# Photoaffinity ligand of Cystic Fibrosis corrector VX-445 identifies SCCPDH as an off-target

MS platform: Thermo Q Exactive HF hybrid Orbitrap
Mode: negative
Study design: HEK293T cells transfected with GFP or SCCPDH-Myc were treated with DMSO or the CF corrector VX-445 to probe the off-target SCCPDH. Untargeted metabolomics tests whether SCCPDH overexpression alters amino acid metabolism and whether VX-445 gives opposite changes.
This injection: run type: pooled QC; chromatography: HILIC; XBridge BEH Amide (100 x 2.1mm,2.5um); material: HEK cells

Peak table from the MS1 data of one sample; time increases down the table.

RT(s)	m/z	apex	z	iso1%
263	135.894	2.9e4	-	-
263	395.034	2.9e4	-	-
263	162.847	6.6e4	-	-
263	387.079	5.8e4	-	-
263	367.003	5.0e4	-	-
263	445.031	3.8e4	-	-
263	537.017	3.4e4	-	-
264	160.852	3.8e4	-	-
264	117.019	3.4e4	-	-
264	160.879	2.9e4	-	-
264	208.934	1.7e5	-	-
264	187.072	9.2e4	-	-
264	160.833	9.1e4	-	-
264	197.796	4.1e4	-	-
264	150.041	3.7e4	-	-
264	321.017	3.5e4	-	-
264	223.839	3.2e4	-	-
264	296.998	3.1e4	-	-
264	142.972	3.0e4	-	-
264	213.879	3.0e4	-	-
264	157.862	3.6e4	-	-
264	174.860	2.9e4	-	-
265	302.991	4.2e4	-	-
265	387.026	3.3e4	-	-
265	847.351	3.2e4	-	-
265	130.888	3.2e4	-	-
265	524.300	1.1e5	1	32
265	174.946	6.4e4	-	-
265	172.957	5.3e4	-	-
265	299.016	5.3e4	-	-
265	191.816	5.2e4	-	-
265	100.933	4.4e4	-	-
265	136.891	7.4e4	-	-
265	281.025	3.6e4	-	-
265	140.975	3.4e4	-	-
265	403.021	3.3e4	-	-
265	200.998	2.9e4	-	-
266	267.010	7.0e4	-	-
266	288.908	3.8e4	-	-
266	153.868	2.0e5	-	-
266	162.847	7.2e4	-	-
266	174.828	3.5e4	-	-
266	353.004	3.2e4	-	-
266	211.874	2.8e4	-	-
266	155.865	1.4e5	-	-
266	381.019	5.7e4	-	-
266	174.953	4.1e4	-	-
266	286.912	4.0e4	-	-
267	210.931	1.1e5	-	-
267	170.829	4.0e4	-	-
267	249.019	3.7e4	-	-
267	154.947	2.9e4	-	-
267	315.833	6.5e4	-	-
267	212.927	3.5e4	-	-
267	195.820	3.2e4	-	-
268	174.839	6.8e4	-	-
268	162.832	6.7e4	-	-
268	413.025	3.4e4	-	-
268	221.842	1.4e5	-	-
268	160.339	3.5e4	-	-
268	236.929	3.0e4	-	-
268	129.019	1.1e5	-	-
268	349.012	5.6e4	-	-
268	317.830	5.4e4	-	-
268	365.006	3.4e4	-	-
268	163.353	2.8e4	-	-
269	221.903	1.4e5	-	-
269	166.017	1.2e5	-	-
269	70.946	8.6e4	-	-
269	166.833	2.4e5	-	-
269	285.000	6.4e4	-	-
269	335.796	3.9e4	-	-
269	138.859	3.0e4	-	-
269	257.005	2.8e4	-	-
269	136.862	1.5e5	-	-
269	132.946	1.4e5	-	-
269	197.818	4.6e4	-	-
269	202.997	4.1e4	-	-
269	447.027	3.3e4	-	-
269	128.996	3.0e4	-	-
269	411.009	3.3e4	-	-
270	220.988	5.2e4	-	-
270	134.943	4.8e4	-	-
270	90.028	3.5e4	-	-
270	439.002	3.3e4	-	-
270	256.822	1.6e5	-	-
270	78.959	1.2e5	-	-
270	160.834	8.4e4	-	-
270	168.832	2.2e5	-	-
270	219.845	2.1e5	-	-
270	253.827	1.4e5	-	-
270	72.943	8.8e4	-	-
270	188.981	3.9e4	-	-
270	128.891	3.3e4	-	-
271	159.845	2.0e5	-	-
271	197.817	5.9e4	-	-
271	268.801	3.2e4	-	-
271	192.989	3.2e4	-	-
271	263.889	2.9e4	-	-
271	261.892	4.4e4	-	-
271	90.010	4.4e4	-	-
271	382.997	2.9e4	-	-
271	118.000	1.5e5	-	-
271	96.922	9.3e4	-	-
271	199.035	8.3e4	-	-
271	177.912	5.2e4	-	-
271	297.869	4.6e4	-	-
271	427.004	3.1e4	-	-
271	201.032	3.0e4	-	-
271	146.866	2.9e4	-	-
272	116.003	2.2e5	-	-
272	70.946	1.1e5	-	-
272	197.038	7.4e4	-	-
272	280.070	6.6e4	-	-
272	162.848	5.7e4	-	-
272	278.073	4.5e4	-	-
272	215.868	4.4e4	-	-
272	153.977	3.2e4	-	-
272	152.883	5.3e4	-	-
272	150.886	5.1e4	-	-
272	282.067	4.3e4	-	-
272	163.846	4.0e4	-	-
272	152.002	3.7e4	-	-
272	254.997	3.0e4	-	-
272	232.932	2.8e4	-	-
272	209.833	1.4e5	-	-
272	597.305	5.7e4	-	-
272	213.889	5.3e4	-	-
272	161.849	4.3e4	-	-
272	256.994	4.2e4	-	-
272	129.866	4.0e4	-	-
272	283.068	3.1e4	-	-
272	222.999	2.8e4	-	-
273	127.869	1.7e5	-	-
273	181.837	1.4e5	-	-
273	179.840	1.4e5	-	-
273	183.834	4.6e4	-	-
273	154.928	3.6e4	-	-
273	203.799	8.2e4	-	-
273	215.886	3.7e4	-	-
273	443.015	3.3e4	-	-
273	217.865	3.4e4	-	-
273	439.684	3.0e4	-	-
274	441.681	3.3e4	-	-
276	317.830	3.8e4	-	-
276	119.946	2.9e4	-	-
276	315.833	4.2e4	-	-
277	126.880	5.5e4	-	-
277	102.957	3.4e4	-	-
277	128.877	3.0e4	-	-
277	189.858	8.7e4	-	-
277	170.870	3.3e4	-	-
277	141.867	4.8e4	-	-
278	187.860	1.4e5	-	-
279	246.015	5.6e4	-	-
279	267.997	3.9e4	-	-
279	143.864	3.1e4	-	-
280	170.833	4.2e4	-	-
280	350.895	2.9e4	-	-
280	235.926	3.4e4	-	-
280	278.026	3.1e4	-	-
280	287.981	3.0e4	-	-
280	277.952	4.3e4	-	-
280	421.084	2.9e4	-	-
281	399.102	3.6e4	-	-
281	210.038	6.1e4	-	-
282	102.056	3.2e4	-	-
282	144.066	9.7e4	-	-
282	182.991	2.9e4	-	-
282	170.045	6.2e4	-	-
282	256.044	3.5e4	-	-
283	144.066	9.9e4	-	-
283	128.035	1.7e5	-	-
283	282.979	2.9e4	-	-
284	106.041	3.1e4	-	-
284	600.325	8.1e4	1	27
285	597.306	7.0e4	1	36
286	146.965	4.1e4	-	-
286	271.062	1.4e5	1	15
287	264.060	6.1e4	-	-
287	142.050	3.3e4	-	-
287	176.997	5.1e4	-	-
287	342.076	3.2e4	-	-
287	353.004	3.0e4	-	-
287	505.012	2.9e4	-	-
288	413.211	6.4e4	-	-
288	305.023	3.7e4	-	-
288	286.996	3.3e4	-	-
288	249.019	3.3e4	-	-
288	303.007	3.1e4	-	-
288	207.104	1.5e5	-	-
288	337.029	3.6e4	-	-
288	267.010	5.8e4	-	-
288	271.070	3.9e4	-	-
288	229.937	3.0e4	-	-
289	299.016	4.5e4	-	-
289	119.034	4.4e4	-	-
289	300.992	2.9e4	-	-
289	185.006	2.9e4	-	-
289	435.192	9.3e4	1	38
289	393.036	4.8e4	-	-
289	130.992	4.6e4	-	-
289	432.173	4.4e4	-	-
289	302.991	3.2e4	-	-
289	346.996	2.8e4	-	-
289	274.089	2.0e5	1	14
289	146.045	7.9e4	-	-
290	187.941	1.3e5	-	-
290	129.019	8.9e4	-	-
290	571.290	7.2e4	1	33
290	259.001	6.8e4	-	-
290	82.954	3.9e4	-	-
290	381.019	3.9e4	-	-
290	257.005	3.2e4	-	-
290	477.205	3.2e4	-	-
290	497.025	3.0e4	-	-
290	285.001	5.5e4	-	-
290	355.020	5.4e4	-	-
290	152.996	5.1e4	-	-
290	387.026	4.5e4	-	-
290	469.030	3.2e4	-	-
290	274.996	3.1e4	-	-
290	289.012	2.9e4	-	-
290	435.009	2.9e4	-	-
290	165.074	1.6e5	-	-
290	116.050	7.8e4	-	-
290	409.217	6.4e4	-	-
290	235.004	4.9e4	-	-
290	209.004	4.7e4	-	-
290	431.015	4.0e4	-	-
290	174.125	3.4e4	-	-
290	417.000	3.2e4	-	-
290	232.931	5.7e4	-	-
290	241.010	5.6e4	-	-
290	349.013	5.0e4	-	-
290	172.129	3.9e4	-	-
290	128.996	3.6e4	-	-
290	194.988	3.5e4	-	-
290	223.020	3.1e4	-	-
290	144.102	2.9e4	-	-
291	351.007	8.1e4	-	-
291	433.012	4.8e4	-	-
291	181.991	5.0e4	-	-
291	465.018	3.5e4	-	-
291	258.109	3.3e4	-	-
291	200.998	3.0e4	-	-
292	359.056	1.9e5	1	22
292	232.059	7.3e4	-	-
292	147.044	6.4e4	-	-
292	144.991	5.6e4	-	-
292	273.017	5.0e4	-	-
292	226.994	4.7e4	-	-
292	268.110	3.1e4	-	-
292	154.088	1.6e5	1	10
292	101.024	8.7e4	-	-
292	352.185	4.9e4	-	-
292	331.022	3.9e4	-	-
292	250.995	3.2e4	-	-
292	443.015	3.1e4	-	-
292	229.048	2.9e4	-	-
292	159.029	2.9e4	-	-
292	291.007	7.2e4	-	-
292	463.022	3.2e4	-	-
292	188.997	3.2e4	-	-
292	481.013	2.9e4	-	-
292	131.009	2.9e4	-	-
293	217.029	3.3e4	-	-
293	445.032	2.9e4	-	-
293	445.176	4.5e4	-	-
293	215.033	8.9e4	-	-
293	419.033	3.1e4	-	-
294	233.078	4.2e4	-	-
294	179.056	3.5e4	-	-
294	172.957	3.0e4	-	-
294	298.996	2.8e4	-	-
294	297.995	5.1e4	-	-
294	186.998	2.9e4	-	-
294	296.074	6.3e4	-	-
294	299.992	3.5e4	-	-
294	308.097	5.0e4	-	-
294	271.052	3.9e4	-	-
295	318.052	5.0e4	-	-
295	230.080	3.3e4	-	-
295	269.055	1.3e5	-	-
295	143.045	3.6e4	-	-
295	242.078	3.4e4	-	-
296	154.061	1.0e5	-	-
298	174.031	6.0e4	-	-
298	276.018	5.0e4	-	-
298	131.090	3.6e4	-	-
299	173.474	4.1e4	-	-
299	424.990	4.8e4	-	-
299	334.997	4.4e4	-	-
299	174.609	3.8e4	-	-
300	115.003	6.7e4	-	-
300	220.988	5.1e4	-	-
300	252.995	4.9e4	-	-
300	175.037	4.7e4	-	-
300	403.007	4.4e4	-	-
300	188.981	4.0e4	-	-
300	114.019	1.5e5	-	-
300	112.040	1.0e5	-	-
300	156.030	8.9e4	-	-
300	349.089	6.4e4	-	-
300	132.029	3.5e4	-	-
300	268.963	9.4e4	-	-
301	317.007	5.8e4	-	-
301	568.102	7.9e4	-	-
301	242.028	7.7e4	-	-
301	393.053	7.1e4	-	-
301	202.997	3.7e4	-	-
301	600.039	3.1e4	-	-
301	109.040	2.9e4	-	-
302	273.966	6.3e4	-	-
302	139.051	3.2e4	-	-
302	263.937	3.8e4	-	-
302	415.035	3.2e4	-	-
303	128.035	9.2e4	-	-
303	264.010	8.2e4	-	-
303	259.018	3.0e4	-	-
304	197.066	8.4e4	-	-
305	243.062	6.5e4	-	-
305	325.065	6.5e4	-	-
306	146.938	6.7e4	-	-
307	347.047	4.8e4	-	-
307	196.022	1.8e5	-	-
307	253.908	1.2e5	-	-
307	280.104	7.0e4	-	-
307	227.960	5.2e4	-	-
308	257.078	8.1e4	-	-
308	430.085	5.2e4	1	16
308	346.974	3.0e4	-	-
308	247.994	3.3e4	-	-
308	213.013	8.3e4	-	-
308	217.931	3.5e4	-	-
308	295.947	3.4e4	-	-
308	189.858	3.2e4	-	-
308	255.905	8.0e4	-	-
309	164.835	7.8e4	-	-
309	187.860	4.7e4	-	-
309	308.099	1.2e5	-	-
309	185.993	6.9e4	-	-
311	130.087	2.2e5	-	-
312	146.965	4.3e4	-	-
313	344.005	3.3e4	-	-
313	174.956	3.0e4	-	-
313	276.018	1.1e5	-	-
313	217.030	9.1e4	-	-
313	187.037	8.7e4	-	-
314	242.052	4.9e4	-	-
314	265.989	3.9e4	-	-
314	189.034	2.8e4	-	-
314	350.072	3.2e4	-	-
314	361.107	5.2e4	-	-
314	107.025	3.6e4	-	-
314	429.094	3.2e4	-	-
314	102.957	3.0e4	-	-
314	198.074	7.6e4	-	-
314	116.928	4.3e4	-	-
315	282.085	1.4e5	-	-
315	131.090	4.2e4	-	-
315	231.023	7.0e4	-	-
316	326.109	1.5e5	1	13
316	116.035	8.1e4	-	-
316	98.025	5.4e4	-	-
316	293.049	4.6e4	-	-
316	74.025	4.2e4	-	-
316	214.033	1.2e5	-	-
316	269.088	5.8e4	-	-
316	315.081	5.1e4	-	-
317	179.056	1.6e5	1	6
317	151.061	1.3e5	-	-
317	310.151	4.3e4	-	-
317	331.055	4.0e4	-	-
317	225.061	3.9e4	-	-
318	230.007	1.2e5	1	8
318	481.892	5.2e4	-	-
318	214.048	5.0e4	1	20
318	397.930	4.5e4	-	-
318	565.853	4.5e4	-	-
318	649.815	3.1e4	-	-
318	700.717	3.1e4	-	-
319	877.627	2.9e4	-	-
320	835.645	3.1e4	1	53
321	128.953	1.1e5	-	-
321	128.954	9.7e4	-	-
322	128.950	4.1e4	-	-
322	128.598	5.6e4	-	-
322	129.321	4.7e4	-	-
322	718.192	4.0e4	-	-
323	927.594	2.2e5	-	-
323	844.134	6.9e4	-	-
323	299.884	4.4e4	-	-
323	675.709	7.2e4	-	-
323	802.154	7.3e4	1	57
323	929.096	5.9e4	2	172
323	674.710	5.5e4	-	-
323	761.172	4.8e4	-	-
323	930.592	3.1e4	-	-
323	926.595	1.9e5	-	-
